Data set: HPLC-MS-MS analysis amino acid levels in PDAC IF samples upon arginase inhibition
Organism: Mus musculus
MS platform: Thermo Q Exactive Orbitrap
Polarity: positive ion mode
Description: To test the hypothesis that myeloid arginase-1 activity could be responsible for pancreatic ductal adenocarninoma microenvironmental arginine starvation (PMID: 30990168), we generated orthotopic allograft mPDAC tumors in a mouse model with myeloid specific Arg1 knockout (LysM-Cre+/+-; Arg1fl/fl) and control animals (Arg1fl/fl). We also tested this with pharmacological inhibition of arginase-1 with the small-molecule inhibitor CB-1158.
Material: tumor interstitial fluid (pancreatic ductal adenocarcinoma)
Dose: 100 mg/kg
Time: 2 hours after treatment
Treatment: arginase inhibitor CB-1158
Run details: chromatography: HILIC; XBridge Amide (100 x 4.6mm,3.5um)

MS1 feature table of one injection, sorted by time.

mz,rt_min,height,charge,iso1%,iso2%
369.1819,3.46,4.4e5,-,-,-
427.2349,3.46,4.3e5,1,24,37
370.3311,3.46,4.2e5,1,30,-
438.3779,3.46,3.2e5,1,35,-
346.3310,3.46,3.2e5,1,31,-
263.1276,3.46,2.7e5,-,-,-
388.3415,3.46,2.5e5,-,-,-
468.3887,3.46,2.5e5,-,-,-
375.2069,3.46,2.5e5,-,-,-
253.2522,3.46,2.4e5,-,-,-
383.3150,3.46,2.4e5,-,-,-
165.0756,3.46,2.2e5,-,-,-
381.3149,3.46,2.2e5,-,-,-
296.2249,3.46,2.1e5,-,-,-
117.0697,3.46,2.0e5,-,-,-
412.3894,3.46,2.0e5,-,-,-
459.3067,3.46,1.9e5,-,-,-
424.3625,3.46,1.9e5,-,-,-
415.5246,3.46,1.8e5,-,-,-
452.3362,3.46,1.7e5,-,-,-
129.0544,3.46,1.6e5,-,-,-
313.2731,3.46,1.6e5,-,-,-
353.2678,3.46,1.5e5,-,-,-
484.3647,3.46,1.4e5,-,-,-
421.3166,3.46,1.3e5,-,-,-
291.1922,3.46,1.2e5,-,-,-
476.3207,3.46,1.1e5,-,-,-
97.5789,3.46,1.0e5,-,-,-
60.0639,3.46,1.0e5,-,-,-
391.1643,3.46,9.7e4,-,-,-
367.1671,3.46,9.3e4,-,-,-
357.1094,3.46,9.2e4,-,-,-
263.2366,3.46,8.6e4,-,-,-
299.1484,3.49,7.7e5,1,20,-
482.4041,3.49,4.1e5,1,35,-
133.0645,3.49,4.0e5,-,-,-
103.8014,3.49,3.6e5,-,-,-
176.1068,3.49,2.3e5,-,-,-
407.3004,3.49,2.1e5,-,-,-
409.3205,3.49,2.1e5,-,-,-
414.8982,3.49,1.8e5,-,-,-
431.9054,3.49,1.8e5,-,-,-
113.2902,3.49,1.7e5,-,-,-
403.3413,3.49,1.6e5,-,-,-
132.0807,3.49,1.5e5,-,-,-
359.2333,3.49,1.5e5,-,-,-
279.1224,3.49,1.4e5,-,-,-
262.2011,3.49,1.3e5,-,-,-
127.0388,3.49,1.2e5,-,-,-
133.1011,3.49,1.1e5,-,-,-
443.3326,3.49,9.7e4,-,-,-
277.1068,3.49,9.4e4,-,-,-
308.2790,3.49,9.3e4,-,-,-
104.0522,3.49,9.2e4,-,-,-
458.3464,3.49,9.1e4,-,-,-
383.3300,3.49,8.6e4,-,-,-
352.3055,3.49,7.9e4,-,-,-
344.3157,3.49,7.3e4,-,-,-
413.2669,3.51,5.2e5,1,18,-
327.2527,3.51,4.6e5,1,22,-
397.2920,3.51,4.5e5,-,-,-
118.0649,3.51,4.0e5,-,-,-
339.2889,3.51,3.4e5,-,-,-
108.0580,3.51,3.3e5,-,-,-
265.2523,3.51,2.1e5,-,-,-
105.0693,3.51,1.9e5,-,-,-
489.3174,3.51,1.7e5,-,-,-
396.3308,3.51,1.4e5,-,-,-
118.3145,3.51,1.0e5,-,-,-
418.2428,3.51,9.8e4,-,-,-
414.9047,3.51,9.2e4,-,-,-
491.3741,3.51,9.2e4,-,-,-
418.2788,3.51,9.1e4,-,-,-
372.3468,3.53,6.6e5,-,-,-
400.3780,3.53,5.7e5,1,37,-
383.2186,3.53,4.5e5,1,30,-
119.0809,3.53,4.0e5,-,-,-
367.2450,3.53,2.8e5,-,-,-
147.0650,3.53,1.9e5,-,-,-
308.2217,3.53,1.8e5,-,-,-
440.3570,3.53,1.6e5,-,-,-
331.1297,3.53,1.4e5,-,-,-
84.0573,3.53,1.4e5,-,-,-
462.3521,3.53,1.4e5,-,-,-
131.0814,3.53,1.1e5,-,-,-
484.3832,3.53,9.1e4,-,-,-
69.0320,3.53,7.9e4,-,-,-
67.0417,3.56,3.9e5,-,-,-
257.0569,3.56,3.2e5,-,-,-
436.3995,3.56,2.9e5,-,-,-
295.0126,3.56,2.8e5,-,-,-
268.2268,3.56,2.3e5,-,-,-
345.2634,3.56,1.7e5,-,-,-
369.1690,3.56,1.4e5,-,-,-
437.3723,3.56,1.2e5,-,-,-
436.2490,3.56,1.1e5,-,-,-
460.2682,3.56,9.3e4,-,-,-
163.0752,3.56,9.3e4,-,-,-
134.0963,3.56,8.7e4,-,-,-
356.3515,3.58,4.7e5,1,28,-
121.0646,3.58,4.0e5,-,-,-
225.1959,3.58,2.1e5,-,-,-
434.3832,3.58,2.1e5,-,-,-
239.1275,3.58,2.1e5,-,-,-
105.0697,3.58,1.9e5,-,-,-
149.0959,3.58,1.3e5,-,-,-
298.0834,3.58,1.3e5,-,-,-
159.0803,3.58,9.5e4,-,-,-
101.0504,3.58,9.5e4,-,-,-
426.3236,3.58,9.5e4,-,-,-
156.1382,3.58,8.3e4,-,-,-
242.2111,3.60,7.1e5,1,14,-
469.1613,3.60,5.6e5,1,29,-
408.3680,3.60,5.4e5,1,36,-
315.1101,3.60,4.8e5,-,-,-
443.2764,3.60,4.6e5,-,-,-
227.2115,3.60,3.6e5,1,21,-
384.7719,3.60,3.1e5,2,38,-
404.2992,3.60,2.9e5,-,-,-
387.3100,3.60,2.8e5,-,-,-
427.3022,3.60,2.8e5,-,-,-
405.3198,3.60,2.5e5,-,-,-
192.1381,3.60,2.3e5,-,-,-
371.2786,3.60,2.2e5,-,-,-
477.3570,3.60,1.7e5,2,35,-
343.1873,3.60,1.5e5,-,-,-
438.2969,3.60,1.4e5,-,-,-
240.1957,3.60,1.4e5,-,-,-
391.3404,3.60,1.3e5,-,-,-
411.2868,3.60,1.3e5,-,-,-
485.1927,3.60,1.1e5,-,-,-
123.1167,3.60,1.1e5,-,-,-
414.2846,3.60,1.1e5,-,-,-
320.0652,3.60,1.1e5,-,-,-
348.2739,3.60,1.0e5,-,-,-
314.2790,3.60,7.5e4,-,-,-
480.8144,3.60,6.7e4,-,-,-
429.2510,3.60,5.6e4,-,-,-
193.1585,3.63,6.2e5,1,17,-
229.1798,3.63,4.5e5,-,-,-
175.1479,3.63,4.0e5,-,-,-
372.2925,3.63,2.1e5,-,-,-
404.1786,3.63,1.8e5,-,-,-
229.1937,3.63,1.7e5,-,-,-
429.2964,3.63,1.2e5,-,-,-
316.2845,3.63,8.0e4,-,-,-
334.2587,3.63,6.6e4,-,-,-
137.0960,3.63,6.4e4,-,-,-
211.1690,3.65,8.6e5,1,13,-
418.1857,3.65,6.0e5,1,28,-
329.1491,3.65,3.6e5,1,17,-
439.1145,3.65,2.2e5,-,-,-
441.3290,3.65,2.2e5,2,78,-
376.1749,3.65,2.1e5,-,-,-
112.8956,3.65,1.5e5,-,-,-
410.2663,3.65,1.3e5,-,-,-
489.2588,3.65,1.3e5,-,-,-
449.3253,3.65,1.2e5,-,-,-
109.1011,3.65,9.3e4,-,-,-
407.2293,3.65,8.2e4,-,-,-
457.2827,3.65,7.5e4,-,-,-
170.1287,3.65,6.2e4,-,-,-
121.1011,3.65,5.5e4,-,-,-
236.1618,3.67,8.2e5,1,15,-
269.1281,3.67,5.8e5,1,17,-
272.2330,3.67,4.5e5,1,18,-
485.3561,3.67,3.9e5,2,38,-
441.1303,3.67,3.5e5,1,21,-
403.1747,3.67,3.5e5,-,-,-
197.1534,3.67,3.1e5,-,-,-
463.3413,3.67,3.1e5,2,55,-
283.1174,3.67,3.0e5,-,-,-
344.2614,3.67,2.4e5,-,-,-
401.1588,3.67,2.1e5,1,33,-
215.1640,3.67,2.0e5,-,-,-
179.1428,3.67,1.9e5,-,-,-
347.1595,3.67,1.6e5,-,-,-
190.1258,3.67,1.6e5,-,-,-
449.8277,3.67,1.4e5,-,-,-
161.1323,3.67,1.3e5,-,-,-
96.9217,3.67,1.3e5,-,-,-
397.1038,3.67,1.1e5,-,-,-
369.2742,3.67,1.0e5,-,-,-
427.3265,3.67,9.9e4,-,-,-
115.0752,3.67,8.5e4,-,-,-
447.2004,3.67,7.8e4,-,-,-
151.1480,3.67,6.7e4,-,-,-
429.1897,3.67,6.7e4,-,-,-
415.1732,3.67,6.6e4,-,-,-
427.3138,3.67,6.1e4,-,-,-
95.0853,3.67,5.3e4,-,-,-
127.1116,3.67,4.6e4,-,-,-
316.2114,3.70,3.7e5,-,-,-
200.1643,3.70,2.9e5,-,-,-
134.0599,3.70,2.7e5,-,-,-
254.2476,3.70,2.3e5,-,-,-
149.0595,3.70,1.1e5,-,-,-
461.2268,3.70,1.1e5,-,-,-
146.1650,3.70,1.0e5,-,-,-
319.2263,3.70,1.0e5,-,-,-
